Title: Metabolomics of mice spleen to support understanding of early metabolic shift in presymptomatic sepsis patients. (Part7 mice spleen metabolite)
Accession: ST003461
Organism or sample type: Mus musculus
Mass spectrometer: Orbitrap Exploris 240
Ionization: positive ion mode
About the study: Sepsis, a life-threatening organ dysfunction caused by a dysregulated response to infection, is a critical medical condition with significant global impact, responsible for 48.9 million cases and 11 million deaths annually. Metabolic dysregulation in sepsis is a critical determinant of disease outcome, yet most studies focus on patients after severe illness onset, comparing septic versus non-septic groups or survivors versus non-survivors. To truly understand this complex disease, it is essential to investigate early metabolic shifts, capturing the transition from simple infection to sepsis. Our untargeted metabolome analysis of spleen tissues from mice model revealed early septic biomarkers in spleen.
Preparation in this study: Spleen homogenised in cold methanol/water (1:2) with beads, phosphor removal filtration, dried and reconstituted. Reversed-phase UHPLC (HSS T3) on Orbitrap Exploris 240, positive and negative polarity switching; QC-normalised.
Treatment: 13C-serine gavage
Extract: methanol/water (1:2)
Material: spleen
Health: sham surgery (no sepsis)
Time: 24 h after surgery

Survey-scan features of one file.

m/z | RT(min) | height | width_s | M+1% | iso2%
104.107 | 1.28 | 2.4e8 | 3 | 0 | -
105.110 | 1.28 | 1.3e7 | 3 | 3 | -
221.186 | 1.28 | 3.1e6 | 2 | - | -
118.086 | 1.29 | 2.8e7 | 3 | 5 | -
246.156 | 1.32 | 8.4e6 | 3 | 10 | 1
259.086 | 1.32 | 3.1e6 | 3 | 8 | 5
246.181 | 1.34 | 6.1e6 | 3 | 12 | -
218.114 | 1.34 | 2.7e6 | 3 | 9 | -
303.178 | 1.36 | 2.7e6 | 3 | - | -
104.071 | 1.37 | 2.7e6 | 3 | - | -
171.169 | 1.39 | 2.2e8 | 3 | 8 | 1
170.163 | 1.39 | 2.7e6 | 3 | - | -
162.112 | 1.40 | 2.1e8 | 3 | 8 | -
103.039 | 1.40 | 5.0e6 | 3 | 3 | -
304.161 | 1.45 | 4.5e6 | 3 | 11 | 1
161.092 | 1.46 | 2.7e6 | 3 | 7 | -
116.071 | 1.47 | 6.4e7 | 3 | 0 | -
70.065 | 1.47 | 1.1e7 | 2 | 5 | -
117.074 | 1.47 | 3.7e6 | 3 | 3 | -
114.066 | 1.54 | 3.9e6 | 3 | 4 | -
132.077 | 1.55 | 4.6e7 | 3 | 5 | 1
219.097 | 1.55 | 8.0e6 | 2 | 9 | -
246.181 | 1.55 | 4.6e6 | 3 | 12 | -
189.135 | 1.55 | 4.5e6 | 3 | 8 | -
201.087 | 1.55 | 3.4e6 | 2 | 7 | -
218.150 | 1.55 | 2.7e6 | 2 | - | -
90.055 | 1.55 | 2.0e6 | 3 | - | -
146.118 | 1.55 | 2.0e6 | 3 | - | -
263.087 | 1.55 | 1.9e6 | 2 | - | -
255.145 | 1.56 | 1.2e7 | 3 | 12 | 1
210.061 | 1.58 | 3.3e6 | 4 | 8 | -
230.096 | 1.61 | 5.4e6 | 3 | - | -
161.092 | 1.64 | 2.6e6 | 3 | 7 | -
144.066 | 1.64 | 2.0e6 | 4 | 7 | -
257.124 | 1.65 | 1.9e6 | 4 | 12 | -
74.096 | 1.72 | 2.2e6 | 3 | 5 | -
203.150 | 1.76 | 2.6e7 | 3 | 9 | -
187.108 | 1.78 | 2.1e6 | 3 | 9 | -
360.224 | 1.81 | 5.4e6 | 3 | 16 | 2
375.709 | 1.81 | 2.6e6 | 3 | 36 | -
